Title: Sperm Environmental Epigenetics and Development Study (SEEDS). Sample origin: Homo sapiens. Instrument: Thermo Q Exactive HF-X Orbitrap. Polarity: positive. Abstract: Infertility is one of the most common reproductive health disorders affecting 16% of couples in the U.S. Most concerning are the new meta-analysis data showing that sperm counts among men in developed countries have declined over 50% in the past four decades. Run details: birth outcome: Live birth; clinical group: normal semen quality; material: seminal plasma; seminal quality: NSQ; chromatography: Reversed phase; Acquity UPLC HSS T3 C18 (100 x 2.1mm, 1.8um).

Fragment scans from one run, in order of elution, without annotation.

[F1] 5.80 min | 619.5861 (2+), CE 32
mz: 129.1025 110.0713 86.0967 102.0549 613.3042 169.0612 613.6394 614.3099 226.1196 133.0606 141.0671 613.9792 611.3076 130.0502 213.0869 298.1046 101.0720 185.1668 215.1421 574.9566 208.1106 427.1465
rel. int.: 10000 7543 4627 3882 3199 2792 2709 2639 2492 2034 1998 1903 1872 1775 1772 1731 1566 1435 1382 1339 1303 1300

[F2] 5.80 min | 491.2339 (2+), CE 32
mz: 491.2398 110.0717 129.1028 86.0966 84.0449 112.1122 84.0813 129.1391 72.0810 363.2655 462.2350 101.0723 70.0652 228.9946 86.3513 111.6348 114.9834
rel. int.: 10000 6084 4055 3499 2905 2642 2566 2444 2126 1338 1296 1215 1071 962 885 881 869

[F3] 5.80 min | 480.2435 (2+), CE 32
mz: 186.1240 72.0809 129.1025 84.0445 84.0809 532.2717 140.0703 86.0965 102.0550 746.3719 110.0718 214.1193 475.4992 475.2515 434.2682 169.0971 74.0601 608.8250 87.0555 185.0915 133.0612 141.1031
rel. int.: 10000 9602 7128 5928 5074 4026 3948 3691 3595 3441 2933 2761 2650 2555 2360 2216 2073 2050 2036 1881 1851 1833

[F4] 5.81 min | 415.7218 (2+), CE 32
mz: 110.0715 186.1245 72.0808 403.2283 84.0805 129.1034 156.0773 88.0400 86.0971 113.9374 617.3162 57.9327 110.6217 109.9328
rel. int.: 10000 8926 8530 7402 4792 4792 4502 3938 3701 3142 3108 2874 2798 2615

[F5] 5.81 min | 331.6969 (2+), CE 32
mz: 322.6920 331.6970 313.6866 323.1936 175.1197 312.1784 70.0653 314.1899 110.0716 156.0760 112.0872 156.5935 60.0562 157.1066 315.1945 304.6823 313.1799 470.2747 185.0982 235.1209 133.5903 305.1799
rel. int.: 10000 6592 5869 3401 2778 2666 1708 1666 1479 1221 943 930 910 704 672 662 564 533 526 476 457 436

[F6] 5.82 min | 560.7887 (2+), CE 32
mz: 86.0964 129.1025 110.0716 84.0808 185.1649 84.0444 549.7780 101.0711 739.3593 551.2413 226.1193 213.1620 102.0555 739.6981 549.2524 669.9932 87.0560 670.3341 549.5411 713.6737 740.0080 556.2881
rel. int.: 10000 5581 5225 5117 4778 3713 2496 1774 1697 1666 1443 1406 1390 1384 1371 1317 1121 1100 1051 1049 1049 1045

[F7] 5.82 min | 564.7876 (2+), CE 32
mz: 86.0965 185.1649 564.7819 84.0445 129.1022 84.0808 101.0713 213.1593 102.0552 659.6603 665.3482 659.3321 140.0704 110.0716 560.2776 187.1450 660.0065 665.6304 131.1179 622.6479 231.0979 185.0919
rel. int.: 10000 7959 4497 4341 3848 3403 3135 2324 2216 2018 1686 1626 1615 1571 1488 1383 1203 1190 1086 1079 1028 1019

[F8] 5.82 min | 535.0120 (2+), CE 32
mz: 86.0965 185.1649 635.3292 129.1026 84.0446 635.6598 84.0809 635.0030 101.0714 102.0549 186.1674 87.1002 213.1592 110.0714 133.0611 629.6520 140.0703 629.3362 203.1025 226.1184 130.1055 598.6481
rel. int.: 10000 5615 4878 4700 4585 3691 3645 2666 2598 2559 2263 1931 1820 1597 1500 1454 1403 1212 1138 1102 1084 1025

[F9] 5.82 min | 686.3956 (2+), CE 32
mz: 686.3968 129.1025 614.9784 187.1441 615.3174 921.9687 110.0713 922.4724 147.0770 215.1409 240.1357 484.3126 789.4219 101.0713 565.3445 615.6531 888.4788 216.0989 186.1261 922.9758 660.3642 243.1374
rel. int.: 10000 5630 3767 3301 2537 2406 2040 1768 1747 1117 1002 895 842 817 805 800 768 694 671 660 645 616

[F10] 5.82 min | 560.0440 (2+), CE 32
mz: 86.0964 110.0715 84.0810 129.1021 185.1646 84.0445 101.0714 102.0547 739.6855 534.2300 739.3671 136.0759 213.1586 87.0549 548.7423 652.3117 549.2491 395.1396 724.9784 545.5224 537.9829 598.2937
rel. int.: 10000 7139 6528 6289 5137 4709 2421 2173 2065 1624 1595 1544 1494 1311 1310 1188 1064 1033 1027 1017 998 923

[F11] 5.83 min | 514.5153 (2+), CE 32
mz: 110.0715 86.0965 72.0809 187.1440 84.0808 84.0446 614.9771 129.1023 101.0712 615.3099 185.1651 102.0549 461.4873 215.1391 509.5031 130.0860 509.7548 602.2883 186.1227 201.1232 873.4384 369.6520
rel. int.: 10000 6523 6470 5762 4861 4243 3755 3354 2507 2272 1764 1459 1294 1176 1081 1027 1015 1010 985 956 917 916

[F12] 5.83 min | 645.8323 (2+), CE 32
mz: 110.0716 185.1646 156.0777 201.1223 129.1028 645.8248 101.0711 130.0503 766.3734 760.7125 636.8302 102.0548 785.4378 231.0982 241.0822 642.0960 213.1598 784.3948 784.7260 147.0770 766.0671 789.3828
rel. int.: 10000 4341 4031 3828 3821 2649 2166 1346 1245 1238 1218 1196 1188 1151 1144 1082 1066 1062 911 903 875 858

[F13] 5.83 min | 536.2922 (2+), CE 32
mz: 86.0965 110.0715 129.1026 84.0809 84.0445 147.0768 130.0496 185.1653 468.7513 638.3298 102.0551 101.0711 159.0776 189.0883 161.0942 530.5908 112.1127 129.1393 638.6631 595.2906 596.3209 88.0398
rel. int.: 10000 9214 4822 4297 3960 3076 3071 2563 2510 2355 1952 1937 1869 1512 1448 1420 1340 1329 1289 1175 1126 1122

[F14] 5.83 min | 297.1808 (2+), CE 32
mz: 299.0619 288.1756 84.0809 288.6773 279.1707 281.0515 283.0303 279.6695 300.0622 265.0204 447.2504 429.2417 314.2148 332.2232
rel. int.: 10000 7725 3586 2269 2162 2083 1788 865 842 639 604 491 446 424

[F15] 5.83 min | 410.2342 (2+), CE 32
mz: 410.2350 84.0809 129.1023 136.0756 460.2824 110.0713 442.2698 130.0864 281.1523 147.1132 84.0442 195.0875 315.1936 545.2956 401.2261 424.2581 527.2907 655.3394 240.1331 277.1166 130.1058 673.3590
rel. int.: 10000 4443 2656 2102 1737 1616 951 901 785 654 592 506 428 399 363 354 354 349 298 298 278 276

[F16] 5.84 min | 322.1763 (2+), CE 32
mz: 110.0715 304.1660 156.0771 313.1698 275.1251 247.1040 304.6664 313.6749 219.1099 315.1951 293.1347 98.0207 295.1588 470.2603 185.0968 297.1839 218.8666 258.1002 201.1269 333.2004 147.0711 80.5293
rel. int.: 10000 8642 6963 5935 5228 4193 2837 2428 1479 1407 1356 1284 950 826 801 751 746 722 660 611 576 535

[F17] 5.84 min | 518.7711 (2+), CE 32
mz: 86.0965 72.0809 84.0810 129.1024 84.0445 110.0716 552.3059 159.0759 185.1645 102.0549 551.8021 136.0764 88.0395 226.1191 101.0709 367.1434 369.1437 507.2563 683.8555 248.1620 141.0663 601.8279
rel. int.: 10000 9902 7402 6533 4539 4102 3540 2878 2817 2456 2448 1910 1871 1836 1768 1554 1514 1464 1390 1387 1340 1313

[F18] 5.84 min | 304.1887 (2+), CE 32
mz: 85.0285 281.1859 249.1778 258.1835 227.1278 125.0961 281.6880 272.1805 249.6784 110.0713 60.0810 295.1827 258.6851 272.6801 143.1066 240.1730 97.1017 144.1019 245.1375 240.6700
rel. int.: 10000 5154 3035 2608 2535 1801 1621 1587 1244 1157 1086 711 692 640 632 625 563 469 458 404

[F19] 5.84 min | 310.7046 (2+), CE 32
mz: 257.1938 288.7101 86.0963 336.2510 257.6931 289.2098 110.0709 248.1877 491.3189 156.0770 256.6979 222.1548 280.1952 337.2566 136.0767 288.6431 421.3456 84.0805 492.3183 252.8875 218.8690 277.9184
rel. int.: 10000 8154 5903 3491 2893 2500 1608 1399 1334 1020 931 831 798 721 690 665 587 546 541 538 502 497

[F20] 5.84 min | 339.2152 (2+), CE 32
mz: 339.2160 84.0808 310.7048 279.1875 336.2538 196.1455 110.0723 311.2072 265.1927 279.6927 256.1873 156.0777 278.6905 257.1938 256.6885 465.3317 130.0871 287.7017 330.2089 307.6983 330.7138 491.3246
rel. int.: 10000 8159 8149 6572 3801 2981 2681 2502 2229 2081 2050 1727 1721 1646 1532 1511 1392 1338 1299 1205 1090 1078

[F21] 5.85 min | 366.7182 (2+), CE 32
mz: 156.0770 86.0962 120.0809 110.0725 233.1653 84.0808 577.3599 87.0553 261.1585 129.1021 349.6904 88.0395 70.0653 255.1769 253.1187 578.3652 278.1792 326.6908 70.0288 131.0815 235.1013 84.0446
rel. int.: 10000 6392 5654 4351 4021 3423 3359 2551 2373 2349 2303 2142 2042 1844 1692 1576 1405 1251 1180 1144 1035 1032

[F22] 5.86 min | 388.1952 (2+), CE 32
mz: 129.1024 84.0809 86.0964 175.0713 260.1967 132.1017 490.2911 129.0686 84.0443 131.0818 240.1433 364.6766 365.1874 242.1136 357.1925 130.0503 258.1074 60.0446 348.6826 379.6786 110.0713 357.6914
rel. int.: 10000 5176 4641 3181 2935 2629 2174 2045 1796 1771 1624 1298 1294 1240 1099 980 936 928 917 837 820 754

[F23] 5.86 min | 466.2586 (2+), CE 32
mz: 203.1026 231.0979 701.4180 129.1025 261.1555 74.0602 140.0706 360.2267 72.0807 243.1369 84.0444 215.1389 168.0662 185.0920 102.0551 459.2903 226.1195 147.1130 84.0808 572.3780 360.1395 86.0964
rel. int.: 10000 7227 3845 3782 3770 3442 3362 2413 2405 2112 1857 1816 1815 1797 1528 1505 1443 1434 1429 1309 1302 1270

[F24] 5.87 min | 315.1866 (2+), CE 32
mz: 270.1887 293.1913 270.6899 95.0605 293.6933 110.0715 261.1834 301.0598 315.1861 261.6858 430.3038 336.2567 252.1791
rel. int.: 10000 6475 3159 2015 1942 1637 1418 1401 858 740 698 416 415

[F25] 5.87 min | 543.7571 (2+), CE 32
mz: 110.0715 147.0769 234.1083 130.0498 84.0446 86.0966 84.0810 129.1028 101.0711 217.0832 754.3364 102.0552 216.0987 199.0720 535.2549 136.0766 355.1631 185.1662 853.4055 337.1505 209.1381 652.3349
rel. int.: 10000 8652 7891 6382 5908 5684 5396 4543 2402 1825 1783 1625 1328 1317 1277 1210 1030 1012 981 945 933 905

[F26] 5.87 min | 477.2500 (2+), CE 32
mz: 477.2524 110.0715 84.0807 203.1031 86.0966 231.0989 129.1026 84.0444 74.0601 723.3869 433.5458 72.0808 70.0653 101.0715 140.0708 462.2527 433.8777 468.7434 685.3561 460.2425 147.1146 130.0872
rel. int.: 10000 4001 2435 2045 1981 1897 1818 1501 1376 1271 1029 974 855 750 737 729 695 613 541 539 537 533

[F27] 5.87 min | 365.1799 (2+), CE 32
mz: 70.0653 336.1856 501.2013 313.1859 229.1556 70.0290 313.6862 299.6331 123.0445 387.1660 110.0717 291.1200 304.1798 336.6884 307.1047 484.1823 84.0806 342.1818 502.2058 165.0543 341.6922 147.0439
rel. int.: 10000 3555 3062 3035 2413 1626 1604 1324 1300 1190 1149 1016 990 975 966 961 948 906 885 838 815 788

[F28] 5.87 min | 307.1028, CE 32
mz: 307.1013 216.0482 158.0188 160.0348 149.0688 196.1694 242.1741 127.0992 77.9687 84.0805
rel. int.: 10000 3508 559 527 300 265 256 185 161 143

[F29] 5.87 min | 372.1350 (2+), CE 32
mz: 130.0663 120.0654 110.0710 394.1340 102.0547 74.0600 207.1243 246.0888 166.5243 203.1273 236.0654 144.4743 146.2139
rel. int.: 10000 7236 4067 3728 3303 3193 2238 1453 1327 1321 1284 1234 1159

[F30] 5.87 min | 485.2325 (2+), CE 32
mz: 485.2344 110.0720 84.0808 476.7253 129.1024 421.1898 476.2335 72.0811 86.0971 74.0602 84.0443 70.0653 463.2197 307.9014 384.0446 266.4858 80.5266 87.0524
rel. int.: 10000 4648 3811 2461 1946 1628 1394 1390 1161 1089 1025 1017 984 901 885 797 773 768

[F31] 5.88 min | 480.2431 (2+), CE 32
mz: 186.1238 72.0808 462.2554 532.2770 84.0809 746.3644 110.0717 214.1180 647.3009 129.1030 169.0976 141.1022 457.7677 88.0391 84.0444 127.0864 747.3556 187.1087 70.0649 156.0773 86.0966 458.2682
rel. int.: 10000 4941 4795 4204 3879 3867 3535 2864 1996 1927 1779 1683 1484 1356 1283 1270 1198 1194 1129 1109 1038 963

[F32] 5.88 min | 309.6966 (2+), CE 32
mz: 309.6967 110.0714 278.1809 84.0808 481.3292 300.6909 264.1828 334.2380 287.1878 436.3117 256.1855 278.6826 156.0772 463.3150 286.6940 130.0868 264.6838 301.1938 482.3294 255.1765 256.6878 335.2399
rel. int.: 10000 4773 2275 2101 1333 1239 1163 1113 833 799 790 623 575 569 494 458 441 426 358 345 329 273

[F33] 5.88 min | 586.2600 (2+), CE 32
mz: 586.2610 201.1235 110.0714 86.0964 462.2475 175.1190 577.2700 472.2040 714.3319 253.0930 577.7517 156.1021 357.6693 943.4059 229.1188 141.1021 528.7456 578.2593 276.1675 829.3608 534.2321 472.7049
rel. int.: 10000 4702 2094 1400 1309 1180 1053 1033 874 755 710 648 597 591 527 490 474 439 399 392 390 376

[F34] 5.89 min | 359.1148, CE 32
mz: 359.1149 285.0778 272.0462 256.0506 299.0935 315.0843 116.0703
rel. int.: 10000 8369 6733 2625 1606 770 339

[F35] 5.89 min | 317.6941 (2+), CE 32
mz: 110.0714 317.6941 308.6888 84.0808 299.6843 284.1710 156.0769 315.1959 266.1602 309.1889 129.1026 297.1849 130.0866 300.1859 147.1136 424.2586 333.2072 442.2700 201.1275 290.6777 185.0963 470.2616
rel. int.: 10000 9902 6338 5640 3533 3311 2302 2295 2220 2023 1757 1396 1339 1274 1229 1229 954 842 810 750 641 595

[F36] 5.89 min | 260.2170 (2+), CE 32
mz: 251.7039 112.1113 183.9119 227.9366 252.2051 84.0808 58.0653 391.2982 213.9603 203.9382 251.2008 213.9215 85.0286 185.9280 231.9704 462.3694 242.7001 168.9244 214.1693 201.9215 98.0969 187.0985
rel. int.: 10000 3284 2847 2766 2649 2515 2321 2051 1958 1664 1573 1555 1281 1246 1161 1149 1146 1081 1055 869 782 752

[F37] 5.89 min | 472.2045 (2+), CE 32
mz: 472.2039 110.0715 357.6696 463.6932 577.2733 175.1190 462.2460 253.0934 420.1747 463.2008 358.1706 130.0657 415.1853 88.0393 158.0930 70.0656 87.0555 455.1827 235.0824 454.6845 464.1910 714.3311
rel. int.: 10000 6514 3726 2646 2214 2183 2161 1350 1326 1049 1019 947 930 881 850 825 777 774 710 710 681 619

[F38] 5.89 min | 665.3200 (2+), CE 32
mz: 665.3214 656.3153 110.0717 656.8159 138.0549 129.1020 126.0553 144.0659 204.0867 186.0768 490.2141 101.0710 201.1234 582.7877 442.2689 168.0654 132.1017 133.0618 647.3071 276.1561 245.1870 185.1654
rel. int.: 10000 7202 5581 4492 4033 3550 3164 2413 2355 2228 1902 1854 1754 1626 1577 1550 1487 1449 1202 931 759 737

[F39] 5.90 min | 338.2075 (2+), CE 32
mz: 294.1466 235.0713 84.0813 338.2112 234.0706 278.1827 110.0712 295.1440 156.0788 302.8152 129.1030 81.0700 97.5084 61.0795 278.6846 175.7320 68.2913
rel. int.: 10000 4602 3486 3157 2401 1807 1360 1161 1064 1052 988 851 819 796 785 784 726

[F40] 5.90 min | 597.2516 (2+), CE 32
mz: 597.2498 110.0715 86.0966 129.1022 84.0446 84.0808 216.0970 105.0661 201.1245 101.0711 718.8334 167.0824 212.1017 539.7360 102.0544 181.0594 226.1555 175.1192 129.0660 83.0596 197.1287 709.7098
rel. int.: 10000 9458 7119 4521 4456 4067 3228 2898 1896 1859 1447 1054 1047 939 906 869 826 806 805 788 759 692

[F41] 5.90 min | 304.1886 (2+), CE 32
mz: 295.1836 280.6786 159.0923 85.0287 287.1372 295.6857 84.0444 263.6672 272.6722 286.1765 271.6767 248.6702 254.6624 257.6766 277.6635 84.0811 110.0714 286.6722 144.0807 227.1278 281.1830 132.0804
rel. int.: 10000 6198 5328 4287 4046 3880 3598 3441 2674 2508 2373 2100 2076 1994 1912 1859 1834 1777 1682 1586 1400 1316

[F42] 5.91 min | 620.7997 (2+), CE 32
mz: 110.0716 86.0965 185.1648 129.1025 757.0497 751.3713 751.0377 101.0714 102.0551 213.1584 714.3578 756.7220 147.0768 185.0923 620.7951 714.0284 130.0504 751.7022 259.0925 757.3707 794.7455 750.7131
rel. int.: 10000 9565 8281 5303 4702 4673 3872 3777 3223 2927 2869 2625 2129 1995 1931 1864 1853 1688 1687 1675 1624 1600

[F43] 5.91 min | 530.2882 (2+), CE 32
mz: 521.2842 129.1023 521.7818 261.1559 360.2246 102.0550 84.0446 86.0964 140.0703 84.0808 147.1133 459.2939 471.1723 226.1187 185.0919 530.2837 241.0794 259.0925 470.1875 212.1027 184.1078 244.1285
rel. int.: 10000 6660 5513 4797 4436 3899 3772 3354 3108 2947 2737 2644 2335 2280 2135 2045 1970 1899 1779 1772 1760 1747

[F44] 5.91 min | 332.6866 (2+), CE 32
mz: 120.0809 319.0949 84.0810 86.0965 315.1959 301.0885 70.0652 129.1030 146.0448 110.0716 165.1026 84.0447 147.1145 129.1404 122.7759 276.1451 69.8934
rel. int.: 10000 5112 4060 2905 2296 2277 1737 1600 1599 1503 1337 1322 1204 1199 1103 1079 864

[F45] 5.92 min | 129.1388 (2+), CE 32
mz: 115.0147 84.0445 84.0809 112.1126 127.0352 129.1389 113.0190 133.0258 96.9374 97.0039 83.0691
rel. int.: 10000 7026 4333 2971 2247 1951 1947 1179 579 539 480

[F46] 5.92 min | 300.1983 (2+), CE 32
mz: 300.1989 193.1385 102.0911 302.0583 282.0548 84.0441 216.1237 202.1092 123.1168 130.0505 193.6404 86.0964 116.0708 434.2404 286.0234 284.0399 81.0697 291.1646 302.1954 101.0711 452.2506 157.1351
rel. int.: 10000 9682 7690 7547 7111 5333 3621 3191 3186 2710 2662 2639 2595 2100 1947 1891 1694 1677 1677 1650 1578 1494

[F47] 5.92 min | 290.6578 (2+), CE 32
mz: 110.0714 84.0445 85.0284 116.0703 70.0655 218.8683 145.0500 453.2435 259.1220 338.1822 290.6560 268.1265 86.0965 253.1281 251.1528 302.7943 231.1225 202.1069 235.1189 102.0907 74.0601 100.0759
rel. int.: 10000 6249 5848 5062 2520 2184 1851 1693 1618 1535 1344 1139 962 935 928 896 891 848 799 795 763 761

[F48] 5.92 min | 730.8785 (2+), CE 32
mz: 730.8825 129.1023 120.0809 604.8240 678.3591 892.4564 664.3594 240.1339 721.8772 253.1180 678.8565 222.1238 605.3182 590.8270 722.3665 867.5122 895.5103 185.0923 314.1338 197.1030 566.2452 782.4246
rel. int.: 10000 1708 1555 587 558 329 325 276 270 261 250 236 228 228 197 191 173 171 170 161 159 156

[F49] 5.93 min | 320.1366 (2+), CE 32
mz: 320.1368 298.1236 86.0965 298.6251 290.0453 311.1317 84.0446 482.1570 289.1185 84.0808 232.5766 308.0540 336.0490 289.6141 311.6299 254.5895 242.6084 354.0575 252.1054 260.1954 278.0811 177.0608
rel. int.: 10000 9492 4688 2281 1626 1544 1348 1232 1207 1191 1054 993 933 877 684 633 594 560 525 513 461 407

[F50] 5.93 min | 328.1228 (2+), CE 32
mz: 86.0965 306.1101 84.0445 312.0643 84.0809 294.0529 132.1021 328.1230 297.1053 306.6108 297.6001 284.0671 274.1022 169.0620 319.1182 351.0381 266.0641 240.9903 480.1149 462.1106 262.0848 305.6137
rel. int.: 10000 9043 6230 6172 3501 2974 2834 2610 2360 2297 1688 1487 1484 1305 1213 1206 1172 1158 1074 987 985 980

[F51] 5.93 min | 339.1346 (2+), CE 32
mz: 278.1063 301.1086 84.0444 292.1040 314.1151 278.6066 269.1004 86.0965 301.6099 323.1231 300.1189 300.6154 291.1129 84.0810 387.1513 320.0721 292.6030 291.6082 169.0975 141.0661 317.0969 277.6091
rel. int.: 10000 9185 7671 4443 4333 2778 2554 2388 2371 1876 1869 1826 1788 1689 1580 1554 1453 1388 1357 1287 1287 1235

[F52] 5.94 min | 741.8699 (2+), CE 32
mz: 741.8731 129.1024 615.8143 733.3536 698.3502 120.0809 732.8708 710.8743 675.3505 588.2408 698.8573 601.8234 616.3188 711.3678 872.4634 733.8502 110.0723 689.8615 726.8702 689.3453 185.4875 185.4518
rel. int.: 10000 409 388 378 364 333 314 230 205 150 135 133 125 121 114 102 101 88 83 81 75 75

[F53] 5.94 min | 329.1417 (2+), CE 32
mz: 86.0965 306.6109 84.0445 320.1335 311.1131 312.0633 84.0809 298.1175 313.0660 132.1020 297.6054 291.1300 87.1002 307.1126 169.0616 320.6366 268.1277 169.0976 274.6039 294.0523 167.0810 311.6158
rel. int.: 10000 7051 5508 4998 4075 3569 3218 2800 2773 2678 2487 1847 1653 1534 1459 1326 1312 1271 1215 1135 1106 1105

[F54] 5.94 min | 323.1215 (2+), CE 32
mz: 84.0444 278.1057 301.1084 86.0964 291.1241 269.0994 292.1045 278.6060 314.1167 84.0808 268.1262 387.1516 259.1228 300.6193 141.0657 169.0977 169.0611 291.6161 320.0703 269.5991 415.1438 282.1204
rel. int.: 10000 9697 4678 4036 3877 3706 3108 2585 2515 2281 1985 1920 1885 1796 1698 1581 1573 1559 1505 1384 1354 1304

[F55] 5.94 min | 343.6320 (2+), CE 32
mz: 84.0445 86.0965 306.1099 312.0643 262.0837 84.0809 201.1218 328.1231 284.0930 305.6118 262.5851 250.5929 132.1024 168.0526 169.0622 253.0812 351.0413 294.0538 250.0914 85.0527 283.6091 321.6001
rel. int.: 10000 9712 5376 4543 4473 3704 3108 2808 2146 2129 1674 1653 1503 1379 1271 1166 1155 1123 1122 1097 1060 1004

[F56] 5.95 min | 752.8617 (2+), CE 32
mz: 752.8604 744.3423 743.8530 110.0717 744.8393 129.1026 737.8578 735.3411 738.3730 734.8352 743.3765 700.3417 729.3546 721.8662 700.8456 735.8516 726.3378 728.8301 526.2801 742.8544 722.3740 607.3169
rel. int.: 10000 1451 1055 823 698 525 511 500 484 446 285 276 266 262 261 258 252 246 240 235 232 192

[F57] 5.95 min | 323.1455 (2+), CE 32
mz: 84.0445 278.1058 301.1098 86.0965 291.1208 292.1034 269.1009 84.0808 278.6066 300.6164 268.1274 314.1167 291.6171 141.0661 259.1225 169.0609 387.1542 282.1191 169.0980 320.0701 269.5975 415.1476
rel. int.: 10000 9854 3804 3779 3599 3289 3018 2593 2561 2432 2111 2030 1913 1860 1858 1774 1749 1694 1525 1487 1382 1370

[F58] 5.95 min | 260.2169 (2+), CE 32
mz: 250.6599 84.0809 251.7063 112.1126 183.9127 227.9394 252.2060 391.2975 129.1026 213.9600 203.9377 251.1595 185.9279 58.0653 231.9709 213.9207 215.6213 243.1713 84.0446 241.6553 194.6157 201.6257
rel. int.: 10000 8691 8096 3926 3406 3201 3157 2905 2698 2637 2239 2125 2073 2064 1906 1887 1699 1383 1313 1234 1141 1138

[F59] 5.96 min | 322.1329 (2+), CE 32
mz: 300.1197 322.1320 86.0965 84.0445 299.6255 84.0805 291.1136 300.6206 268.1226 291.6133 110.0714 277.6075 277.1095 234.5775 275.1252 156.0770 313.1278 294.0389 290.6237 136.0761 259.1251 312.0459
rel. int.: 10000 9902 8638 7534 4417 4045 3630 3130 2155 2097 2061 2017 1885 1655 1531 1486 1442 1401 1268 1263 1261 1232

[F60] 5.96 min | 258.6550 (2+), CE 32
mz: 84.0445 129.1025 86.0964 240.1344 84.0806 104.1068 56.0498 85.0284 258.6557 389.2440 371.2320 218.8693 250.6997 260.1975 58.0657 127.0497 185.0925 236.6445 112.1119 222.1248 359.1982 229.9289
rel. int.: 10000 8135 5894 4963 3577 3350 2793 2445 2299 1791 1742 1675 1278 1277 1225 1113 992 892 889 873 844 835

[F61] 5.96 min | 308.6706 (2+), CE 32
mz: 211.1054 138.0527 84.0447 299.6671 212.1087 110.0718 70.0650 290.6597 130.0505
rel. int.: 10000 3211 1034 982 802 547 545 508 475

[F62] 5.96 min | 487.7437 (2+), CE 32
mz: 444.2856 120.0810 187.1080 188.1178 202.1339 604.8233 106.0502 72.0808 129.1027 215.1030 760.3908 605.3232 661.3203 70.0652 84.0809 110.0720 532.2756 678.3640 201.1243 314.1830 95.0606 229.1192
rel. int.: 10000 5762 4185 2408 2365 2251 1807 1753 1749 1421 1313 1228 1092 1016 1004 959 906 623 608 536 533 522

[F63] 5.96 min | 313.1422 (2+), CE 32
mz: 299.0621 259.1223 268.1266 291.1321 281.0514 282.1232 91.0545 290.6355 84.0447 86.0968 259.6226 283.0306 250.6081 84.0810 149.0236 169.0602 268.6260 291.6339 367.1900 297.0460 129.1013
rel. int.: 10000 3120 2627 2566 2288 2128 2074 2069 2029 1204 1007 983 965 884 830 770 741 693 577 549 424
